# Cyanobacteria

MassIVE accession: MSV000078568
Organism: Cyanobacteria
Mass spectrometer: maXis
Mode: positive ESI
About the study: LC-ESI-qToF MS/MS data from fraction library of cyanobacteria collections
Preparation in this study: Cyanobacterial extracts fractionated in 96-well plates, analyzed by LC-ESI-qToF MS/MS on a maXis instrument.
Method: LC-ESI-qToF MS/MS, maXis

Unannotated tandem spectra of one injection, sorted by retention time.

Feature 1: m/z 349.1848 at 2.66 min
```
(136.971;5)
(150.964;7)
(179.965;8)
(190.967;6)
(205.965;7)
(210.910;8)
(233.114;6)
(253.939;8)
(259.013;7)
(269.083;7)
(270.941;5)
(271.078;6)
(280.958;6)
(294.781;6)
(308.978;6)
(319.178;7)
(343.803;6)
(347.106;9)
(347.250;8)
(349.184;100)
```

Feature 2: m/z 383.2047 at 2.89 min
```
(149.117;13)
(183.091;12)
(195.101;15)
(207.103;20)
(211.072;12)
(221.080;15)
(223.094;12)
(251.123;28)
(273.124;11)
(303.157;12)
(305.048;15)
(305.085;13)
(305.139;12)
(308.909;11)
(309.178;12)
(313.221;12)
(325.162;11)
(337.166;14)
(363.176;17)
(381.186;40)
(381.227;33)
(383.205;100)
```

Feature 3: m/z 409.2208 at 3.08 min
```
(125.096;7)
(161.059;12)
(177.088;15)
(189.088;12)
(193.079;28)
(219.083;8)
(221.113;36)
(262.152;8)
(264.089;7)
(277.140;61)
(279.123;7)
(293.135;9)
(319.155;10)
(323.102;8)
(375.210;20)
(377.193;17)
(378.201;9)
(389.195;8)
(392.158;11)
(407.178;9)
(407.207;9)
(409.218;100)
```

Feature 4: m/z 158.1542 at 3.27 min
```
(59.912;5)
(97.996;14)
(102.091;16)
(105.079;5)
(105.982;5)
(107.000;20)
(108.000;6)
(116.002;7)
(116.975;5)
(117.007;6)
(119.066;7)
(125.008;7)
(138.976;5)
(145.105;6)
(146.006;7)
(147.007;6)
(158.155;100)
```

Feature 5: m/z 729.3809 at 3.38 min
```
(188.077;11)
(199.065;12)
(223.063;25)
(226.968;11)
(229.081;32)
(230.088;16)
(234.087;11)
(273.183;21)
(283.126;30)
(353.168;14)
(365.190;37)
(366.193;14)
(367.197;11)
(372.698;11)
(381.167;13)
(387.173;100)
(388.179;17)
(389.191;17)
(411.245;14)
(435.199;11)
(448.304;12)
(729.379;14)
```

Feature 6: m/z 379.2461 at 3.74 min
```
(157.097;8)
(177.088;22)
(179.107;9)
(191.105;26)
(193.085;10)
(233.123;11)
(235.127;9)
(239.100;9)
(247.165;10)
(249.144;19)
(250.147;11)
(301.138;9)
(303.163;10)
(321.201;7)
(329.210;14)
(331.184;8)
(332.223;9)
(345.231;9)
(347.220;19)
(377.186;13)
(377.229;26)
(379.244;100)
```

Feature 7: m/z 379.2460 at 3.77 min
```
(141.976;10)
(157.099;10)
(177.089;39)
(179.063;10)
(179.107;13)
(191.105;42)
(219.138;14)
(235.125;9)
(245.099;10)
(249.144;17)
(255.105;11)
(259.164;10)
(263.155;20)
(301.130;10)
(305.167;11)
(319.139;15)
(343.226;13)
(345.201;11)
(347.220;30)
(361.231;13)
(377.227;53)
(379.245;100)
```

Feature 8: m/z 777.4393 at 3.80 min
```
(215.139;10)
(241.072;9)
(307.811;12)
(318.173;11)
(323.076;10)
(353.165;10)
(359.152;14)
(361.236;15)
(366.202;10)
(367.124;9)
(391.242;10)
(408.155;9)
(416.037;11)
(423.234;10)
(437.193;100)
(437.244;13)
(438.193;26)
(439.203;19)
(481.110;9)
(496.998;9)
(520.373;9)
(777.438;26)
```

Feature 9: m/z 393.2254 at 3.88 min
```
(135.042;10)
(152.074;5)
(166.057;5)
(191.065;47)
(192.070;7)
(205.083;13)
(207.100;7)
(221.118;6)
(235.130;100)
(236.132;21)
(245.113;19)
(247.132;12)
(287.162;8)
(289.177;22)
(305.135;6)
(315.196;5)
(347.184;22)
(359.217;10)
(360.272;5)
(391.153;17)
(391.211;5)
(393.222;41)
```

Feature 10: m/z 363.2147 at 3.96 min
```
(110.038;9)
(191.104;10)
(193.082;19)
(207.098;51)
(214.005;11)
(221.115;48)
(234.092;9)
(255.178;12)
(261.145;13)
(275.171;9)
(276.166;55)
(298.157;13)
(301.145;12)
(305.136;15)
(308.157;11)
(310.993;10)
(317.176;13)
(319.147;33)
(329.223;9)
(331.185;11)
(347.216;12)
(363.214;100)
```

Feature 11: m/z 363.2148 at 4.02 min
```
(135.079;7)
(165.082;8)
(175.107;8)
(189.089;9)
(193.083;14)
(203.140;9)
(207.086;7)
(221.114;100)
(222.121;42)
(275.160;12)
(276.168;50)
(277.173;12)
(285.152;8)
(286.313;7)
(287.160;8)
(293.172;8)
(308.161;9)
(317.174;28)
(331.186;13)
(343.225;7)
(361.207;10)
(363.215;76)
```

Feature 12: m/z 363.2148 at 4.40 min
```
(139.075;9)
(159.946;8)
(184.119;9)
(188.085;8)
(191.111;13)
(206.142;9)
(209.119;8)
(221.114;20)
(251.121;9)
(261.146;16)
(274.153;16)
(276.164;19)
(279.116;8)
(287.159;12)
(287.191;9)
(301.126;10)
(315.153;13)
(317.173;14)
(345.204;17)
(346.209;11)
(361.199;48)
(363.213;100)
```

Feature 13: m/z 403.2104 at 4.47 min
```
(119.046;9)
(136.045;9)
(165.050;21)
(174.105;9)
(179.064;13)
(181.088;9)
(200.076;9)
(203.102;17)
(205.084;85)
(205.160;9)
(206.084;9)
(207.099;12)
(245.113;100)
(246.117;19)
(261.150;13)
(285.141;9)
(299.158;15)
(301.175;9)
(325.166;13)
(339.143;9)
(357.165;23)
(385.199;10)
```

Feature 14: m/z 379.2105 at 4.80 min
```
(135.043;9)
(149.056;9)
(189.088;6)
(207.095;6)
(220.143;15)
(221.114;12)
(222.113;9)
(234.154;6)
(235.131;32)
(236.137;12)
(248.138;9)
(249.143;17)
(261.144;100)
(262.149;10)
(275.161;9)
(287.165;6)
(293.139;9)
(319.191;6)
(333.166;6)
(345.201;49)
(377.231;16)
(379.208;19)
```

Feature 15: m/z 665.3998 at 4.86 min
```
(209.129;11)
(227.105;14)
(228.110;12)
(229.080;22)
(257.113;10)
(267.140;14)
(268.139;23)
(279.079;11)
(297.140;13)
(300.136;16)
(313.173;24)
(331.183;16)
(333.209;31)
(337.180;23)
(349.166;11)
(355.184;100)
(356.185;33)
(357.196;28)
(357.232;10)
(377.224;25)
(379.213;11)
(665.409;11)
```

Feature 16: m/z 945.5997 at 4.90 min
```
(211.065;27)
(223.062;12)
(229.074;23)
(251.092;14)
(261.116;12)
(279.125;16)
(291.125;32)
(297.137;11)
(307.123;13)
(307.159;18)
(331.157;89)
(332.161;17)
(349.168;100)
(350.173;17)
(367.177;13)
(423.203;12)
(503.265;13)
(543.301;12)
(617.375;18)
(635.382;27)
(636.385;13)
(659.382;12)
```

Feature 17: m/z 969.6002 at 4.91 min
```
(211.061;11)
(223.063;14)
(229.078;12)
(251.094;12)
(269.102;11)
(279.127;14)
(291.126;30)
(309.137;18)
(331.156;92)
(332.161;29)
(349.169;100)
(350.170;17)
(355.183;13)
(367.176;23)
(368.181;11)
(371.165;14)
(641.372;14)
(659.380;31)
(660.383;11)
(663.375;16)
(665.399;12)
(687.381;13)
```

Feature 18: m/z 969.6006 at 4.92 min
```
(211.064;12)
(229.075;18)
(241.074;9)
(261.117;9)
(269.105;10)
(279.125;16)
(291.126;19)
(331.158;100)
(332.159;27)
(337.171;13)
(347.155;9)
(349.167;64)
(350.172;22)
(355.181;11)
(367.179;11)
(583.329;8)
(623.363;7)
(641.369;14)
(659.386;11)
(663.375;12)
(665.394;8)
(687.376;11)
```

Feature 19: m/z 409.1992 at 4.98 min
```
(123.980;14)
(150.073;12)
(181.049;15)
(206.127;16)
(207.099;31)
(211.063;17)
(229.074;16)
(247.128;18)
(251.104;40)
(277.212;18)
(287.165;28)
(305.148;14)
(307.152;18)
(309.203;21)
(315.192;14)
(316.200;20)
(333.203;100)
(334.208;59)
(363.167;18)
(407.271;16)
(407.320;16)
(409.195;18)
```

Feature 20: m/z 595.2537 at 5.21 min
```
(46.054;11)
(138.065;11)
(173.012;11)
(177.121;20)
(178.130;18)
(217.053;9)
(217.082;9)
(253.113;9)
(268.226;9)
(291.193;16)
(305.115;9)
(309.203;100)
(310.203;34)
(311.141;10)
(311.206;10)
(313.128;10)
(315.135;9)
(509.149;9)
(509.189;9)
(515.275;11)
(571.194;9)
(595.247;15)
```

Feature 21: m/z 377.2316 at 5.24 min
```
(133.062;6)
(180.113;4)
(195.101;2)
(203.104;7)
(203.138;3)
(221.115;3)
(235.130;4)
(247.168;5)
(263.161;4)
(275.161;3)
(276.161;3)
(289.179;3)
(290.185;27)
(291.188;4)
(292.164;3)
(307.187;3)
(331.187;15)
(359.220;15)
(360.226;8)
(361.231;4)
(375.217;8)
(377.230;100)
```

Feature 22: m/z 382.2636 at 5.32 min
```
(177.088;11)
(193.116;11)
(207.099;10)
(219.136;10)
(221.114;100)
(221.143;12)
(222.119;14)
(235.132;37)
(247.125;11)
(247.176;12)
(293.135;22)
(294.145;14)
(301.216;22)
(315.226;14)
(331.224;12)
(333.239;45)
(334.245;10)
(347.219;37)
(349.236;41)
(350.235;16)
(363.204;10)
(364.232;12)
```

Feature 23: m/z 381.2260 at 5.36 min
```
(180.109;7)
(207.098;8)
(219.133;11)
(221.114;68)
(222.117;9)
(235.130;19)
(247.129;7)
(263.197;11)
(289.138;8)
(293.136;11)
(301.213;8)
(315.158;7)
(315.229;13)
(332.228;9)
(333.239;36)
(334.242;16)
(341.062;11)
(347.219;46)
(348.219;12)
(349.236;8)
(379.245;9)
(381.226;100)
```

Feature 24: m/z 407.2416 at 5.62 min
```
(121.103;8)
(145.066;16)
(187.075;10)
(218.115;9)
(221.087;9)
(234.120;9)
(235.132;13)
(247.131;8)
(249.145;100)
(250.149;13)
(251.099;10)
(251.154;11)
(267.122;9)
(291.122;8)
(294.085;10)
(299.118;16)
(303.188;12)
(331.189;12)
(343.191;9)
(366.907;10)
(405.257;24)
(407.239;41)
```

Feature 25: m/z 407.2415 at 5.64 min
```
(117.035;9)
(119.012;9)
(137.061;10)
(154.024;10)
(165.051;17)
(175.038;10)
(191.045;9)
(216.112;13)
(245.118;14)
(249.145;100)
(250.147;13)
(252.154;10)
(257.108;9)
(303.190;22)
(304.190;16)
(315.198;10)
(317.138;16)
(339.247;25)
(368.185;10)
(371.210;21)
(405.217;15)
(407.239;36)
```

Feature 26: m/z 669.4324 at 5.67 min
```
(151.037;15)
(206.125;21)
(227.097;16)
(228.106;22)
(247.129;12)
(251.090;15)
(257.108;16)
(293.196;11)
(335.217;17)
(336.221;12)
(339.188;12)
(339.249;36)
(351.180;11)
(351.216;11)
(354.218;16)
(355.184;14)
(357.201;100)
(358.205;14)
(539.355;12)
(540.366;13)
(555.363;11)
(649.439;16)
```

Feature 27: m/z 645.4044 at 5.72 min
```
(135.076;2)
(175.116;2)
(189.125;2)
(195.099;3)
(206.128;12)
(207.098;6)
(217.121;2)
(247.130;28)
(248.132;5)
(317.206;19)
(318.214;8)
(333.177;4)
(335.218;100)
(336.224;22)
(337.224;3)
(339.249;5)
(351.185;4)
(365.135;6)
(643.348;2)
(645.406;2)
```

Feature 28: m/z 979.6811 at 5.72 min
```
(211.064;20)
(229.075;16)
(251.095;47)
(257.116;19)
(269.106;28)
(333.174;100)
(334.175;24)
(351.183;67)
(352.189;16)
(357.202;47)
(369.194;30)
(370.194;16)
(505.282;16)
(545.310;19)
(567.353;51)
(568.358;28)
(645.398;22)
(649.432;35)
(667.442;22)
(668.447;21)
(669.431;44)
(670.435;30)
```

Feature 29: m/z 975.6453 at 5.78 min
```
(211.064;42)
(223.065;16)
(229.077;20)
(241.076;17)
(247.086;13)
(251.094;29)
(259.083;14)
(269.105;21)
(333.174;98)
(334.179;16)
(351.183;100)
(352.184;20)
(357.201;16)
(369.195;27)
(395.174;16)
(505.283;29)
(546.323;16)
(627.395;18)
(645.398;18)
(663.420;17)
(664.416;14)
(669.430;15)
```

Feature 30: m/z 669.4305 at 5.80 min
```
(201.127;9)
(217.082;14)
(227.259;9)
(229.080;49)
(230.034;9)
(230.083;11)
(235.087;12)
(269.118;14)
(325.166;10)
(331.195;15)
(339.188;17)
(341.210;11)
(355.177;10)
(357.200;100)
(357.262;9)
(358.202;19)
(359.217;28)
(365.135;99)
(366.139;22)
(391.128;11)
(408.220;10)
(651.355;11)
```

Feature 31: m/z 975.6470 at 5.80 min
```
(211.064;40)
(223.064;50)
(229.074;25)
(241.076;31)
(251.095;24)
(333.173;100)
(334.175;26)
(351.182;93)
(352.189;17)
(353.184;17)
(369.192;36)
(383.175;17)
(395.174;33)
(505.284;39)
(506.283;17)
(517.277;20)
(518.267;16)
(545.308;25)
(646.410;17)
(663.411;40)
(664.412;24)
(665.430;16)
```

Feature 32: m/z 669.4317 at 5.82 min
```
(159.039;15)
(217.092;10)
(229.081;45)
(230.081;10)
(230.129;33)
(247.126;11)
(253.103;14)
(261.077;15)
(271.126;15)
(339.190;17)
(351.188;11)
(352.695;10)
(355.196;12)
(357.204;61)
(358.208;18)
(359.218;30)
(360.227;16)
(365.134;100)
(366.137;19)
(367.190;10)
(369.202;12)
(399.104;12)
```

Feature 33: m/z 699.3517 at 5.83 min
```
(137.022;6)
(152.109;6)
(162.199;6)
(163.078;10)
(201.014;6)
(211.066;6)
(217.078;8)
(223.061;6)
(229.081;14)
(273.243;6)
(297.127;6)
(329.191;6)
(339.193;6)
(347.092;7)
(358.197;7)
(359.209;8)
(365.137;100)
(365.263;6)
(366.138;18)
(399.171;7)
(405.090;6)
(699.353;6)
```

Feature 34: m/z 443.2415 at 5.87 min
```
(165.086;8)
(201.059;7)
(205.084;6)
(215.104;10)
(219.095;6)
(227.103;6)
(229.123;7)
(245.111;16)
(285.147;13)
(311.056;6)
(313.254;7)
(339.190;19)
(347.010;7)
(352.220;7)
(363.192;7)
(365.136;100)
(366.141;27)
(367.235;6)
(377.187;6)
(397.204;10)
(441.268;7)
(443.241;10)
```

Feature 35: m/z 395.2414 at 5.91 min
```
(121.035;9)
(135.076;12)
(138.039;8)
(203.102;13)
(207.102;15)
(223.129;12)
(235.129;40)
(236.132;14)
(249.147;13)
(270.173;8)
(289.145;12)
(307.148;21)
(319.222;9)
(331.223;9)
(356.146;8)
(360.830;10)
(361.234;47)
(362.229;17)
(365.194;10)
(377.231;16)
(393.205;13)
(395.241;100)
```

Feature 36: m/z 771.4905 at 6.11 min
```
(187.110;7)
(210.116;7)
(239.059;9)
(244.132;8)
(295.103;7)
(299.196;8)
(315.156;7)
(323.206;6)
(325.202;11)
(331.154;7)
(362.074;7)
(365.145;10)
(397.265;12)
(398.265;7)
(401.231;7)
(419.219;7)
(423.848;7)
(432.149;7)
(457.260;8)
(486.153;8)
(723.416;11)
(771.483;100)
```

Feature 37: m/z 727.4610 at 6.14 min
```
(161.974;9)
(165.004;10)
(189.121;9)
(247.207;9)
(291.130;11)
(307.141;8)
(326.171;9)
(341.269;10)
(357.988;9)
(361.232;9)
(371.166;9)
(383.216;9)
(394.987;8)
(401.237;10)
(415.234;10)
(417.244;9)
(467.066;9)
(513.167;15)
(550.288;9)
(618.366;8)
(698.275;8)
(727.459;100)
```

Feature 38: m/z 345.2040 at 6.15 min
```
(92.057;10)
(105.038;8)
(115.035;8)
(126.125;9)
(153.923;8)
(162.976;9)
(163.074;27)
(164.081;8)
(165.089;10)
(177.109;8)
(179.102;8)
(217.116;14)
(217.154;11)
(245.196;8)
(255.229;8)
(258.155;23)
(266.150;8)
(289.191;8)
(307.260;9)
(327.228;17)
(343.224;17)
(345.203;100)
```

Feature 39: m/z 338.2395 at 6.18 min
```
(108.087;16)
(114.007;15)
(121.101;15)
(123.117;15)
(149.094;100)
(175.123;18)
(183.142;16)
(194.131;36)
(209.107;23)
(219.175;17)
(222.158;43)
(235.130;22)
(249.192;14)
(263.162;49)
(278.248;17)
(292.885;15)
(296.264;20)
(301.216;19)
(319.226;22)
(323.137;19)
(335.188;25)
(338.240;67)
```

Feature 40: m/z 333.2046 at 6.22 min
```
(151.042;11)
(169.102;11)
(205.086;12)
(205.118;18)
(206.123;24)
(218.130;17)
(232.146;40)
(232.173;13)
(233.147;18)
(246.158;100)
(247.159;31)
(249.145;13)
(250.160;11)
(261.140;13)
(263.237;12)
(264.241;12)
(275.201;11)
(280.211;17)
(287.160;100)
(288.159;15)
(299.212;13)
(333.203;82)
```

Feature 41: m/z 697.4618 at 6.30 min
```
(125.095;11)
(177.051;14)
(245.115;11)
(257.116;16)
(275.158;13)
(285.149;14)
(339.196;11)
(359.216;27)
(360.222;11)
(361.233;100)
(362.240;18)
(365.206;26)
(377.227;13)
(380.142;13)
(381.202;11)
(383.215;59)
(384.214;11)
(385.234;39)
(387.208;11)
(419.174;15)
(421.251;12)
(695.493;14)
```

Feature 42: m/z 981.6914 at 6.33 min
```
(211.062;17)
(212.066;12)
(229.073;11)
(229.114;12)
(239.092;49)
(240.100;13)
(243.089;14)
(257.107;18)
(258.109;11)
(261.102;11)
(275.117;11)
(335.187;100)
(336.195;21)
(353.201;54)
(359.215;22)
(371.213;23)
(411.204;15)
(507.294;20)
(535.326;32)
(667.445;52)
(668.449;33)
(979.529;31)
```

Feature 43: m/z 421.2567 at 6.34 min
```
(171.113;7)
(205.079;11)
(221.108;9)
(247.125;7)
(249.144;54)
(250.147;7)
(263.160;19)
(275.161;12)
(277.178;6)
(291.117;6)
(305.172;6)
(317.206;6)
(333.166;6)
(353.197;6)
(375.217;10)
(376.218;6)
(387.243;20)
(403.244;9)
(405.387;7)
(419.188;6)
(419.272;14)
(421.256;100)
```

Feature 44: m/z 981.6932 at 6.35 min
```
(211.065;45)
(212.068;12)
(217.071;10)
(225.078;14)
(229.074;34)
(239.095;19)
(257.105;31)
(335.189;100)
(336.188;20)
(341.211;12)
(353.199;45)
(359.214;27)
(383.167;11)
(384.173;10)
(507.300;26)
(547.305;9)
(631.427;9)
(667.444;58)
(668.445;35)
(669.444;17)
(673.461;19)
(979.546;16)
```

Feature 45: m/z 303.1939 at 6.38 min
```
(107.098;6)
(123.115;5)
(129.071;5)
(133.106;5)
(141.122;5)
(149.131;5)
(173.131;5)
(183.112;5)
(186.063;6)
(190.163;5)
(211.066;5)
(219.131;5)
(223.110;8)
(229.060;5)
(241.197;5)
(263.198;5)
(267.208;6)
(283.208;6)
(301.130;5)
(301.180;5)
(301.215;6)
(303.193;100)
```

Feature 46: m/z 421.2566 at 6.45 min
```
(135.120;9)
(155.001;8)
(191.070;9)
(203.178;9)
(205.081;8)
(219.097;13)
(235.121;12)
(235.206;9)
(247.139;8)
(249.148;25)
(278.182;8)
(310.173;9)
(319.154;8)
(322.238;10)
(359.375;9)
(375.214;18)
(385.237;14)
(386.249;10)
(403.265;8)
(419.176;14)
(419.279;100)
(421.256;54)
```

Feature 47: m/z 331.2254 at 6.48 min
```
(95.083;6)
(119.083;6)
(125.133;7)
(131.085;7)
(142.074;6)
(154.059;6)
(155.106;8)
(161.003;8)
(182.158;7)
(204.090;6)
(223.162;7)
(225.191;7)
(229.071;14)
(233.152;7)
(236.166;7)
(245.222;11)
(263.237;18)
(266.225;7)
(279.233;7)
(301.220;7)
(329.247;9)
(331.224;100)
```

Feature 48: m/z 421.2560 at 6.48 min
```
(105.071;9)
(127.046;10)
(138.063;10)
(149.034;9)
(159.099;10)
(205.129;10)
(231.055;9)
(232.091;10)
(233.115;14)
(249.145;10)
(263.165;10)
(291.115;16)
(293.137;9)
(309.210;9)
(319.190;11)
(325.163;9)
(343.785;10)
(345.200;9)
(375.219;13)
(385.233;14)
(419.275;100)
(421.257;69)
```

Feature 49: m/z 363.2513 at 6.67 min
```
(90.981;7)
(119.081;6)
(151.089;5)
(151.117;7)
(167.090;7)
(183.119;6)
(190.100;7)
(193.155;6)
(222.966;5)
(226.951;11)
(244.960;6)
(279.929;7)
(291.233;9)
(315.018;6)
(320.121;6)
(322.159;7)
(327.139;6)
(335.730;6)
(344.051;6)
(361.094;8)
(361.242;7)
(363.249;100)
```

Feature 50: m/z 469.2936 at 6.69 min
```
(151.072;8)
(159.079;8)
(172.115;11)
(183.102;9)
(210.073;10)
(219.137;8)
(223.070;8)
(309.063;8)
(310.212;9)
(332.071;9)
(359.134;8)
(385.047;8)
(386.228;9)
(391.219;10)
(399.244;10)
(402.195;12)
(415.381;10)
(466.532;13)
(467.265;16)
(467.297;16)
(467.530;18)
(469.294;100)
```

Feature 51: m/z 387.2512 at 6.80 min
```
(125.013;18)
(157.139;15)
(179.103;29)
(215.161;15)
(217.084;16)
(219.178;16)
(225.220;16)
(258.155;29)
(275.206;18)
(291.199;16)
(299.168;21)
(317.208;15)
(319.993;16)
(321.187;17)
(334.199;18)
(348.250;26)
(351.253;17)
(371.270;15)
(385.191;24)
(385.237;20)
(385.291;100)
(387.248;35)
```

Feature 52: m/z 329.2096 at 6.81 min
```
(85.048;8)
(122.101;8)
(132.091;7)
(161.131;8)
(173.114;8)
(181.101;13)
(190.127;8)
(196.117;9)
(219.225;8)
(237.188;9)
(237.221;11)
(253.198;12)
(255.229;8)
(258.201;7)
(259.166;11)
(261.154;9)
(273.182;9)
(277.059;9)
(294.317;8)
(299.204;7)
(327.218;8)
(329.206;100)
```

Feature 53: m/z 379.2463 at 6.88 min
```
(107.005;8)
(137.059;8)
(149.058;8)
(165.859;8)
(178.119;8)
(180.110;10)
(193.076;8)
(222.159;7)
(235.128;22)
(247.136;11)
(253.195;7)
(261.108;7)
(261.146;11)
(262.144;8)
(265.143;11)
(279.156;100)
(280.157;15)
(302.146;8)
(339.155;8)
(357.189;17)
(363.296;11)
(379.245;70)
```

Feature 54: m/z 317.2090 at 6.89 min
```
(107.084;9)
(119.086;10)
(139.112;8)
(146.106;8)
(147.118;12)
(149.096;9)
(153.087;8)
(159.119;8)
(173.124;8)
(181.080;9)
(199.108;8)
(217.193;11)
(224.144;8)
(235.207;27)
(237.160;9)
(243.084;11)
(260.152;8)
(267.226;9)
(267.251;9)
(294.689;8)
(315.225;14)
(317.208;100)
```

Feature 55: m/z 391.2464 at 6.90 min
```
(92.061;2)
(110.032;2)
(121.031;2)
(147.115;2)
(204.138;2)
(221.116;2)
(223.130;3)
(234.158;4)
(249.145;2)
(267.177;2)
(280.158;2)
(289.201;2)
(309.168;2)
(312.156;2)
(319.181;4)
(323.220;11)
(324.225;3)
(325.156;3)
(335.201;2)
(343.136;2)
(345.201;3)
(391.245;100)
```

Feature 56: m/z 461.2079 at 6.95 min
```
(193.077;6)
(203.076;6)
(208.081;10)
(210.093;6)
(232.121;6)
(280.112;6)
(324.223;8)
(339.134;67)
(340.138;29)
(341.134;9)
(345.200;7)
(356.114;62)
(356.170;7)
(357.119;22)
(357.244;11)
(358.118;10)
(413.185;15)
(414.184;9)
(428.209;100)
(429.212;33)
(431.217;7)
(458.303;7)
```

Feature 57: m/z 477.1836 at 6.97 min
```
(156.044;9)
(212.137;9)
(214.961;8)
(217.041;12)
(220.125;10)
(269.107;8)
(273.079;8)
(275.149;8)
(329.732;9)
(341.119;13)
(355.107;50)
(356.108;8)
(359.119;8)
(360.146;9)
(362.233;8)
(389.084;9)
(391.183;12)
(402.099;8)
(444.183;100)
(445.183;31)
(446.175;12)
(477.182;14)
```

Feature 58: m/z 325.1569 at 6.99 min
```
(119.083;4)
(136.052;2)
(145.099;2)
(152.080;7)
(177.124;19)
(180.065;3)
(181.079;6)
(193.089;2)
(194.089;2)
(195.144;3)
(198.158;2)
(207.098;8)
(217.156;2)
(221.113;5)
(221.177;2)
(225.087;3)
(249.126;3)
(286.318;3)
(305.210;8)
(306.210;3)
(323.219;18)
(325.157;100)
```

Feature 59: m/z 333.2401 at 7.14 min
```
(97.065;8)
(103.051;6)
(109.101;7)
(128.060;6)
(141.070;7)
(149.054;7)
(151.111;8)
(151.148;6)
(165.070;7)
(187.066;6)
(235.200;6)
(245.212;6)
(253.078;5)
(253.221;8)
(258.208;6)
(268.967;11)
(275.075;6)
(291.165;6)
(294.201;6)
(321.149;5)
(331.217;19)
(333.240;100)
```

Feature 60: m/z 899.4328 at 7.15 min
```
(243.936;4)
(251.063;4)
(274.073;3)
(339.135;100)
(340.137;43)
(341.144;5)
(356.126;3)
(363.147;3)
(413.191;4)
(428.209;40)
(429.217;12)
(430.221;4)
(444.218;3)
(460.416;3)
(461.209;95)
(462.215;39)
(463.215;10)
(467.571;4)
(483.244;3)
(511.285;3)
(519.164;3)
(694.810;3)
```

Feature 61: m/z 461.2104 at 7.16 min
```
(339.136;100)
(340.138;29)
(341.138;3)
(413.186;3)
(428.211;34)
(429.214;14)
(429.259;2)
(430.214;3)
```

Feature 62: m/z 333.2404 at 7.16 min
```
(133.067;4)
(148.066;7)
(175.110;5)
(187.153;5)
(189.135;5)
(198.006;5)
(199.128;5)
(211.072;4)
(220.929;4)
(223.135;5)
(236.163;5)
(239.105;5)
(273.180;4)
(277.089;4)
(277.115;4)
(299.189;6)
(313.223;4)
(322.215;5)
(327.204;4)
(331.184;5)
(331.216;4)
(333.239;100)
```

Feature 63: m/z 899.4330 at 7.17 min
```
(124.890;3)
(124.955;3)
(234.849;3)
(251.062;3)
(287.133;3)
(339.136;100)
(340.140;24)
(341.138;7)
(342.142;3)
(413.189;6)
(428.210;33)
(429.217;14)
(461.208;82)
(461.280;4)
(462.212;30)
(463.208;5)
(477.181;3)
(478.184;4)
(565.491;3)
(573.860;3)
(575.187;4)
(593.244;4)
```
